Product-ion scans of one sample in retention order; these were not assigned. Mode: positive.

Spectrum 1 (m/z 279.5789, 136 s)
278.0786  16
277.0767  100
269.0740  19
268.0697  75
267.0580  17
263.0973  17
260.0727  14
259.0616  42
244.0551  22
233.1317  16
232.0684  15
223.0569  16
221.0833  15
192.9826  16
189.0054  15
185.0823  77
159.0005  19
154.0459  13
153.0556  13
151.1091  16
116.9869  13
98.9768  20

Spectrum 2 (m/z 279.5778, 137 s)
277.0755  100
269.0742  22
268.0670  65
268.0301  15
263.0834  19
261.1819  16
259.2070  14
259.0661  62
252.0748  21
244.0816  20
237.0744  17
232.0563  17
223.0511  32
217.0491  14
196.0550  14
189.0052  22
185.0832  42
185.0106  24
183.0628  19
178.0625  13
155.0365  12
153.0559  40

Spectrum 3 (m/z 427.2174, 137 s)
425.1467  28
409.6596  29
397.1618  40
347.1734  31
303.1381  43
281.1184  23
259.1182  23
249.1612  22
215.0906  45
195.1262  25
185.0807  23
183.0896  27
177.1186  24
173.0658  24
171.0625  40
153.0517  100
151.1277  22
151.0972  19
141.0527  19
133.0866  18
125.0578  23
100.1129  27

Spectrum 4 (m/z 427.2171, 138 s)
425.1375  32
393.4190  23
381.1310  22
378.9773  18
365.1542  24
327.2076  29
321.1477  19
286.1423  17
286.1084  18
259.1145  26
247.1249  19
235.0645  21
217.1041  35
215.0934  43
195.1192  100
171.0649  30
159.0945  19
153.0513  31
151.0984  35
142.0512  19
101.0618  17
100.1100  31

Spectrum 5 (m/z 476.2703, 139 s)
459.0524  30
428.2116  48
427.2563  31
427.2134  100
379.8506  47
365.1476  30
347.1668  34
329.1021  31
321.0916  36
303.1703  41
303.1431  90
277.1265  54
259.1772  29
259.1147  50
249.1009  67
247.0762  32
175.0974  51
159.0369  30
151.0936  39
133.0876  81
109.0290  36
97.0252  33

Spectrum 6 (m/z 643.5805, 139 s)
623.1370  6
622.1051  6
612.0611  4
574.2470  3
490.9160  3
469.0785  5
387.8490  4
386.2993  5
369.4252  5
320.1554  5
307.0581  3
277.0961  4
273.1960  6
247.0666  6
209.0576  4
207.0626  5
206.0858  4
185.0710  4
184.0827  5
183.0782  100
161.0638  18
86.0981  5

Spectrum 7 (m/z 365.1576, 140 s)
365.1577  100
363.1574  20
348.3364  2
347.3115  2
329.2505  2
324.9998  2
309.1099  3
297.1043  3
282.0504  4
263.1401  3
261.1634  3
259.1458  2
251.0869  2
236.0120  3
233.0616  4
205.9964  2
201.0418  3
194.0431  3
185.1254  3
181.0492  3
177.0194  2
171.1137  2

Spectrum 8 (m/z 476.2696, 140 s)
431.4773  8
429.2278  10
428.2224  16
427.2176  100
391.1971  23
303.1403  24
259.1180  52
253.1225  7
249.0994  12
241.1022  10
239.1455  10
215.0947  9
195.1296  16
189.1058  8
187.0898  9
184.1490  10
171.0644  15
170.0986  7
163.0749  8
141.0552  8
133.0850  8
127.0425  7

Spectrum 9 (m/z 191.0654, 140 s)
174.9722  100
172.9584  70
162.0155  78
155.1025  54
154.9701  70
149.0703  80
148.0578  64
146.0846  58
139.0340  24
135.0857  64
125.9872  47

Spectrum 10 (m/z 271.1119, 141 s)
271.1125  100
259.0823  3
255.1013  11
251.0827  7
249.1002  3
234.9514  4
233.0727  6
207.0569  8
205.0724  3
202.0693  3
197.0740  3
193.0562  3
189.0419  5
176.0286  3
169.0599  3
166.0587  4
153.0473  3
145.0579  5
145.0184  7
139.0509  4
126.0421  3
89.0657  3

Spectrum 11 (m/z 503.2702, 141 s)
472.2495  19
471.2449  57
347.1702  18
303.1436  50
283.1700  9
273.1350  14
260.1219  10
259.1181  100
241.1084  8
239.1536  9
229.1073  10
215.0917  33
197.0831  10
195.1233  36
185.0836  15
177.1090  17
173.0823  18
171.0643  8
153.0547  22
141.0549  11
134.0867  7
133.0861  35

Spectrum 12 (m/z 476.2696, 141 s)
448.4461  12
429.2205  13
428.2178  19
427.2168  100
386.1992  13
320.1264  15
304.1442  22
303.1436  71
285.1330  12
259.1636  17
259.1177  89
250.0991  16
249.0977  31
241.1147  12
239.1493  14
215.0910  40
195.1241  12
189.0462  14
175.0701  12
153.0514  43
115.0745  13
86.0947  13

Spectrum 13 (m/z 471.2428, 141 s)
471.2427  19
443.1508  14
425.1524  21
421.0017  20
393.0584  16
347.1721  31
303.1471  17
274.8379  14
273.0992  29
259.1162  100
239.1502  20
216.0954  22
215.0944  25
197.0776  13
196.0729  22
185.0880  29
177.1123  30
137.0594  19
133.0878  30
129.1021  26
128.0425  17
89.0595  17

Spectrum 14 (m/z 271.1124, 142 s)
271.1125  100
255.1009  11
251.0829  4
249.0981  6
249.0614  2
243.0519  2
233.0780  4
225.0652  2
207.0537  4
205.0417  2
202.1073  1
189.0410  5
182.0702  2
169.0642  2
168.0571  3
167.0659  2
166.0569  2
163.0305  3
161.0113  2
134.0401  1
132.0437  2
125.0590  3

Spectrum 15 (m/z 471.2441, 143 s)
471.2473  56
347.1671  47
303.1430  100
285.1332  16
273.1360  17
271.1070  18
261.1291  17
259.1172  79
253.9502  13
250.8500  16
241.1071  27
239.1504  28
229.1067  19
215.0916  33
197.0830  30
195.1198  28
185.0792  22
175.0912  13
153.0549  42
145.0861  15
133.0858  68
97.0284  19

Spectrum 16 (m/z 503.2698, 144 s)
472.2455  9
471.2456  25
391.1993  5
348.1760  12
347.1700  64
304.1481  20
303.1435  100
285.1337  6
260.1202  14
259.1181  69
241.1070  15
239.1506  8
229.1066  8
215.0916  26
197.0820  16
195.1237  14
177.1130  7
171.0658  13
153.0554  34
141.0553  7
133.0856  13
97.0294  7

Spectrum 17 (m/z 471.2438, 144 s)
471.2495  15
435.2103  10
365.1844  10
348.1675  21
347.1694  44
317.0350  10
303.1414  58
279.1469  9
259.1175  100
242.1138  13
241.1102  30
215.0930  38
205.0150  9
197.0818  20
194.0962  10
177.1106  10
175.0983  9
171.0672  30
153.0541  25
133.0867  23
109.0299  19
89.0512  10

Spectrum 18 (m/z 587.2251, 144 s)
587.2177  6
585.2702  4
585.1893  3
543.2068  5
542.2219  30
541.2184  100
526.2549  4
525.2457  4
498.2003  5
497.1893  9
453.1637  6
436.1655  5
435.1560  5
424.9523  4
409.1359  8
392.1287  6
391.1289  10
373.1137  4
365.1152  3
285.0647  3
241.0402  3
189.0437  4

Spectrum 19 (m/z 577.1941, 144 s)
577.1954  20
564.4718  8
561.3218  7
555.2984  5
543.2231  11
542.2152  22
541.2195  100
486.5896  5
457.1020  5
454.0592  5
451.0144  8
437.0249  6
435.1478  11
391.1264  10
385.2040  5
347.1076  6
303.0770  7
277.0551  10
271.0414  5
259.0529  6
187.0297  5
163.0358  6

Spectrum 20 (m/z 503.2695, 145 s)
472.2462  11
471.2422  22
348.1728  16
347.1696  69
321.1553  8
305.1565  7
304.1488  16
303.1441  100
261.1300  11
260.1240  10
259.1173  71
241.1063  13
216.0924  7
215.0913  38
197.0812  15
195.1226  19
185.0801  6
153.0544  46
151.0960  7
141.0557  7
133.0859  19
109.0280  9

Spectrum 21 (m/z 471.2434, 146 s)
471.2375  69
469.1603  39
443.1694  41
408.1914  29
405.2872  29
400.4505  30
387.0761  36
386.0704  31
385.0673  27
347.1696  85
337.3913  37
329.1661  28
322.0828  27
304.1452  30
303.1424  100
259.1095  61
215.0916  71
195.1197  86
177.1080  34
153.0541  61
151.0975  43
131.0714  30

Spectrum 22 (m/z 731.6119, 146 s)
729.9844  3
694.1500  2
454.9241  4
446.1472  3
427.4849  3
402.0897  3
290.0940  3
273.1093  5
272.1002  4
271.1128  100
271.0329  3
270.9211  4
256.1063  3
255.1003  13
251.0794  3
249.0995  2
218.0863  4
209.0774  3
190.0773  4
188.0701  3
181.0866  3
162.1423  3

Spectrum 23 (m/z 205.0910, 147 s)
205.0914  100
198.1006  1
196.0906  1
189.0440  4
187.0247  1
185.0759  1
184.0797  2
183.0785  27
181.0514  1
163.0267  1
162.0679  2
161.0648  17
160.0545  1
148.0535  1
145.0169  1
141.0456  1
119.0009  1
113.0328  1
100.9925  1

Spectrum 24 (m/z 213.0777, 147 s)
211.0955  22
206.9850  28
205.0150  58
203.0089  23
197.0092  16
195.1009  30
185.0514  36
185.0129  27
178.9979  32
160.0446  100
152.9890  6
152.0206  15
148.0654  40
147.1164  29
138.0338  23

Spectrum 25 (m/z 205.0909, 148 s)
205.0907  100
199.0477  1
196.0827  1
193.0371  1
189.0448  3
183.0772  27
181.0378  1
174.0753  1
168.0633  1
165.0051  1
163.0268  1
161.0662  8
145.0630  1
145.0173  1
139.0528  4
119.0011  1
100.9930  1

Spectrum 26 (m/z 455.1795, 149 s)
435.2216  3
418.1506  4
411.1802  6
410.1796  13
409.1757  100
396.8718  4
365.1489  4
337.0709  3
329.0941  4
323.0508  4
321.1205  3
303.1148  5
277.0954  15
251.0781  5
244.1352  3
233.0681  15
223.1441  4
217.1378  4
205.1058  5
189.0440  9
133.0836  4
101.0589  3

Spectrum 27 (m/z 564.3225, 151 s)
564.3216  26
547.2940  9
516.2765  19
515.2690  100
392.1978  14
391.1978  67
348.1743  19
347.1694  91
304.1480  8
303.1445  54
293.1246  34
285.1347  12
259.1186  40
241.1101  12
239.1465  9
215.0933  13
197.0826  11
195.1237  14
171.0662  10
153.0548  18
133.0870  9
109.0303  7

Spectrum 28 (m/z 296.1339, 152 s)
296.1305  75
294.1248  100
241.0446  20
220.0813  22
205.0756  16
195.0619  33
193.0671  50
191.0318  36
181.0541  36
169.0536  18
169.0130  19
167.0510  39
153.0530  17
151.0334  19
139.0474  18
137.0654  19
132.0986  18
131.0467  18
129.0357  21
117.0548  20
113.0143  19
107.0723  21

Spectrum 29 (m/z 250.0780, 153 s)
250.0793  100
242.0876  8
239.0639  15
231.0240  9
221.0478  10
202.0718  13
201.0099  9
193.0632  62
191.0249  9
189.0076  17
184.0548  24
182.9985  12
179.0267  12
170.9945  9
165.0551  8
163.0502  11
119.0231  8
108.0532  15
107.0506  37
98.9775  12
97.0276  13
87.0477  12

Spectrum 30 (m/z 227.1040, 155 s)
227.1046  100
225.0650  1
207.0827  1
207.0565  5
206.0952  2
205.0903  37
205.0390  1
196.0875  1
189.0442  3
184.0773  1
183.0777  8
174.0751  4
171.0349  1
163.0280  1
161.0653  7
152.0624  2
148.0614  1
139.0515  2
133.0973  1

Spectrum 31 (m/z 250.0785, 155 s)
250.0773  100
243.1257  12
242.0703  11
239.0587  18
237.0395  9
231.1062  12
231.0157  24
220.0169  8
219.0134  20
201.0051  8
193.0703  29
185.0342  13
184.0546  22
182.9981  10
176.0358  11
175.1261  14
163.0076  9
156.0634  10
136.0266  11
135.1158  10
115.0379  9
107.0682  8

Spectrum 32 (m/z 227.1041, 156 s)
227.1039  100
219.0185  4
210.9413  1
209.9790  4
209.1800  5
207.1352  1
207.0525  4
206.2195  1
205.2024  1
205.1938  1
205.0900  38
205.0359  4
195.0575  5
185.0483  3
183.0767  10
167.8249  1
167.1042  4
163.0217  3
153.0888  3
150.9960  3
127.0784  5

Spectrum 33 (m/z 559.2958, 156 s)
435.2240  27
409.2223  18
392.1971  18
391.1916  44
356.1081  12
349.1887  12
347.1690  69
303.1457  100
285.1318  13
260.1162  19
259.1175  75
241.1064  35
239.1555  12
229.1094  11
215.0873  17
197.0806  17
195.1195  32
177.1168  25
175.1005  15
153.0559  38
151.0989  15
133.0906  13

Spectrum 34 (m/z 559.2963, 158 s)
559.2988  53
462.0220  21
391.1916  75
387.9482  20
347.1680  100
329.1560  18
315.1457  30
303.1398  78
259.1209  36
242.1077  22
241.1063  36
231.0625  24
197.0820  32
196.1324  16
195.1195  28
185.0793  27
179.0697  25
177.1082  16
175.9850  16
153.0554  39
109.0298  17
99.0665  19

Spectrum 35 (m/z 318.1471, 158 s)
318.1457  100
316.1432  48
289.0766  6
255.0737  8
241.1041  6
239.1500  6
236.1001  7
234.0631  6
219.0816  13
219.0504  6
208.0808  7
207.0693  7
207.0496  6
195.0184  6
193.0402  6
192.0613  6
188.0683  8
182.0681  6
175.0515  6
167.0515  6
153.0523  7
90.0645  6

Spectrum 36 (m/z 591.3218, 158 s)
560.2968  12
559.2962  40
435.2223  31
392.1977  17
391.1964  100
348.1743  18
347.1696  68
303.1446  73
285.1337  13
260.1211  8
259.1183  68
241.1068  45
239.1489  23
215.0914  21
197.0807  15
195.1204  18
185.0801  11
177.1129  8
153.0543  46
141.0547  8
133.0852  23
109.0284  9

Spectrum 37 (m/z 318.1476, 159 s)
318.1456  100
316.1438  44
303.1401  6
299.1317  6
283.1768  6
274.1158  6
236.0489  7
220.0827  7
219.0851  14
215.0896  8
211.0573  6
196.0611  6
195.1278  6
195.0619  14
193.0638  18
186.1284  7
181.0365  6
178.1250  6
177.0107  6
133.0825  9
133.0642  6
89.0588  12

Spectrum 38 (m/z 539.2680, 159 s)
539.2688  100
537.2520  2
537.2218  2
507.4978  3
507.2458  3
499.0038  2
498.4861  3
490.8495  2
446.6529  2
424.0970  3
416.1218  2
414.1071  2
360.0511  2
343.1121  2
332.2161  2
278.0830  2
261.1084  2
193.9591  2
189.0904  2
181.0510  2
163.0717  3
137.0585  2

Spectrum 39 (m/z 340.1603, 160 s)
340.1602  100
338.6530  23
338.1541  53
323.1374  7
314.1442  3
277.0943  3
263.1093  4
259.1127  3
252.1187  4
241.0329  3
239.0860  4
237.0606  4
233.0652  5
219.0782  11
211.0589  4
207.0615  4
185.0371  3
183.0627  3
163.0261  3
152.0528  3
147.0475  4
99.1319  3

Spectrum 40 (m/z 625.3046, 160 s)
625.3031  100
623.0325  8
622.1271  3
622.0594  5
622.0195  5
580.1893  3
535.2759  3
434.0847  2
338.1503  8
337.1556  17
329.6603  3
315.1362  6
311.9506  5
306.0855  2
299.1199  3
297.9305  3
267.0519  3
259.1259  3
250.0353  3
219.0801  2
217.0939  3
137.0585  3

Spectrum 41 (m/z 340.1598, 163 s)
340.1602  100
338.6539  12
338.1556  34
337.6508  11
329.1227  6
321.1036  4
320.1050  14
304.1370  3
303.1425  3
295.1072  3
263.1003  3
249.1136  6
241.0909  3
240.0965  4
233.0728  4
219.0840  5
195.0608  6
193.0657  7
179.0691  3
173.0755  4
133.0855  4
98.9759  5

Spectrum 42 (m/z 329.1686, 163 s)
320.0985  100
306.1599  25
305.1537  17
304.1490  18
285.1318  19
271.0502  24
262.1364  19
261.1310  79
250.1144  17
249.1064  24
241.1042  17
219.0800  17
217.1047  82
193.0697  28
177.0086  27
173.0793  56
167.0732  29
153.0618  26
151.0950  17
133.0903  18
129.0523  49
89.0593  50

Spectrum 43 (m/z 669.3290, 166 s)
669.3311  100
603.1202  3
582.6192  3
548.2420  3
529.5648  4
521.7850  3
476.8147  3
458.7596  3
431.1126  3
417.8986  3
387.1718  3
359.6952  3
359.1606  4
353.6856  4
352.1743  3
351.6920  3
337.1461  4
331.0797  3
298.0532  3
277.0977  4
219.0938  3
132.0992  3

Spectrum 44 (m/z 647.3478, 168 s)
647.3546  46
587.5302  20
583.2925  19
539.2314  20
537.1641  23
479.2607  55
436.2177  19
435.2303  100
392.8420  20
391.1963  80
347.1794  40
337.1514  25
329.1618  20
304.1549  20
303.1481  30
283.1808  23
259.1197  21
241.1054  29
223.0930  27
195.1172  20
153.0523  22
109.0286  28

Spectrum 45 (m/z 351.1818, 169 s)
351.1783  20
349.1844  16
347.1663  16
335.1669  10
305.1578  20
303.1461  24
282.1430  9
262.1322  17
261.1320  62
259.1140  10
243.1466  12
241.1095  35
218.1034  12
217.1044  58
191.0770  10
173.0795  100
153.0553  29
151.0979  20
133.0872  20
129.0498  17
109.0292  19
89.0589  33

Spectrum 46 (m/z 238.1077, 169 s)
238.1117  73
226.0496  23
221.0551  20
220.1623  10
220.1006  44
219.0239  20
217.9493  19
214.0480  19
209.0771  36
198.0817  22
193.1064  16
192.1037  100
177.1221  17
174.0629  18
167.1395  19
120.0813  73

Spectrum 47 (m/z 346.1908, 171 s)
346.1912  28
327.2080  62
327.1058  64
305.0983  46
303.1540  29
290.0622  29
259.1288  35
251.1154  29
249.1121  58
241.1064  63
239.1494  66
197.0779  26
195.1769  28
195.1224  36
181.0514  36
155.0741  26
152.1053  51
151.0977  56
133.0884  75
110.0324  27
109.0300  35
89.0602  100

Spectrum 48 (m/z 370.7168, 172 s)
349.1829  39
347.1747  60
305.1582  70
283.1720  32
273.1387  32
261.1319  81
260.1224  19
239.1461  58
239.0857  20
217.1059  100
215.0931  19
197.0838  31
195.1234  86
173.0783  80
153.0574  42
151.0974  49
133.0847  80
129.0565  23
124.0947  27
109.0274  61
107.0709  20
89.0588  72

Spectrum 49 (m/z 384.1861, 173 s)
384.1846  100
382.6764  7
382.1794  11
381.6806  36
349.1827  4
348.1850  3
327.1994  5
306.1602  4
305.1610  8
303.1410  6
285.1351  5
283.1729  5
241.1053  3
239.1561  6
219.0971  3
217.1039  6
195.1230  4
182.0731  6
153.0571  6
133.0851  5
129.0535  6
89.0595  4

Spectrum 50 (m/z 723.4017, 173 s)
691.3730  34
523.2779  45
480.2516  16
479.2492  66
436.2265  18
435.2227  71
392.1994  22
391.1978  84
348.1740  16
347.1703  100
329.1593  22
304.1467  18
303.1461  72
285.1341  37
283.1761  21
259.1182  28
241.1085  30
239.1460  14
197.0830  24
195.1244  12
153.0542  32
133.0859  22

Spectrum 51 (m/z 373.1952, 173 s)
357.6829  10
357.1730  15
349.1805  28
348.1748  10
347.1718  16
307.1291  10
305.1527  39
304.1424  11
303.1425  46
285.1342  16
261.1304  98
217.1042  100
197.0789  15
195.1183  29
175.0959  12
173.0784  57
153.0536  17
133.0875  56
131.0708  14
109.0288  22
90.0625  11
89.0608  28

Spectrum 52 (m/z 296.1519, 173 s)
296.1482  100
294.1444  38
287.0815  26
284.0359  19
277.1672  19
263.1147  13
249.1095  12
239.1087  19
238.1078  15
228.1254  14
227.1393  19
227.0823  17
224.0678  16
215.0193  15
194.0373  20
181.0466  43
169.1008  13
163.0760  19
151.0325  16
137.0841  14
122.0948  17
81.0706  16

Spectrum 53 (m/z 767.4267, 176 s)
736.3945  10
735.4021  47
611.3287  14
568.3036  17
567.3020  51
524.2758  21
523.2752  77
480.2491  17
479.2491  100
436.2247  17
435.2218  94
403.1983  12
392.1993  12
391.1966  61
373.1917  15
347.1723  37
329.1594  31
303.1468  18
285.1299  42
241.1087  37
153.0553  25
109.0290  11

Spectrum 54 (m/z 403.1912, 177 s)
403.1912  100
393.2081  6
349.1844  7
347.1693  4
321.1230  4
306.1613  4
305.1590  11
303.1446  4
285.1346  3
277.0966  6
261.1315  14
251.0799  4
239.1492  4
233.0707  8
217.1086  13
189.0429  4
182.0717  5
173.0789  9
153.0547  4
133.0862  8
109.0280  6
89.0596  6

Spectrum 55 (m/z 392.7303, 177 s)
391.1996  73
347.1697  46
305.1583  57
303.1378  44
283.1743  80
261.1333  71
259.1151  25
239.1533  50
221.1160  34
217.1078  100
197.0802  41
195.1246  82
193.0842  34
177.1118  44
177.0921  23
173.0782  63
153.0516  28
151.0974  22
133.0846  65
109.0276  30
107.0710  37
89.0613  37

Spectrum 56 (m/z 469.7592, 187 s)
435.2269  38
394.2098  24
393.2075  45
391.1961  47
349.1837  63
347.1732  20
329.1599  24
305.1579  50
285.1315  21
283.1735  27
277.0973  22
261.1313  100
241.1072  37
239.1527  28
233.0716  19
217.1052  43
195.1241  35
177.1123  31
173.0783  33
153.0540  33
151.0965  29
133.0835  36

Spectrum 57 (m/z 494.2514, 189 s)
494.2507  100
492.2404  6
491.7449  10
491.2419  12
457.2116  3
435.2221  3
421.2060  2
393.2044  4
390.9790  2
362.1906  2
349.1786  6
317.1543  3
305.1620  14
282.1236  2
277.0937  3
261.1390  5
233.0679  5
217.1034  13
177.1135  3
173.0793  6
153.0528  3
89.0632  2

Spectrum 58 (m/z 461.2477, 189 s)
457.2115  15
437.2294  19
435.2152  24
393.2126  43
350.1834  22
349.1829  68
339.1786  16
317.1591  16
305.1564  70
285.1324  27
283.1773  34
262.1267  23
261.1328  100
256.1715  15
217.1034  60
195.1284  19
177.1093  23
173.0800  48
153.0534  30
151.0964  23
133.0861  32
95.0455  21

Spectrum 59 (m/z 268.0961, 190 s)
268.0970  100
261.2682  14
261.0975  11
259.0968  10
259.0159  10
249.1161  44
249.0384  15
247.0903  27
246.0635  18
245.0306  33
233.1151  31
225.0454  35
219.0316  21
208.0398  10
205.1172  22
195.0279  31
165.0961  13
157.0915  34
151.0254  25
119.0859  22
118.9941  28
107.0498  95

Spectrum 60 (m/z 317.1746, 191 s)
300.1678  23
297.1079  36
286.8824  23
282.1555  29
281.1505  67
278.9164  20
273.9366  36
268.0818  23
257.1413  23
255.1726  18
251.0737  18
233.7608  31
219.9865  27
203.0050  26
200.9414  18
200.1568  23
192.0125  18
151.0680  32
150.0574  20
147.9794  18
131.1166  30
107.0494  100

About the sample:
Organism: Homo sapiens
Acquired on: maXis
Preparation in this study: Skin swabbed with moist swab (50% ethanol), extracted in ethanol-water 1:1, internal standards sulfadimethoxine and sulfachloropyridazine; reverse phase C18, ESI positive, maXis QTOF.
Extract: ethanol-water 1:1
Material: facial skin swab
Clinical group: healthy
Method: C18 reverse phase, ESI positive, maXis
Study: Shiseido skin samples
Keywords: skin, beauty products
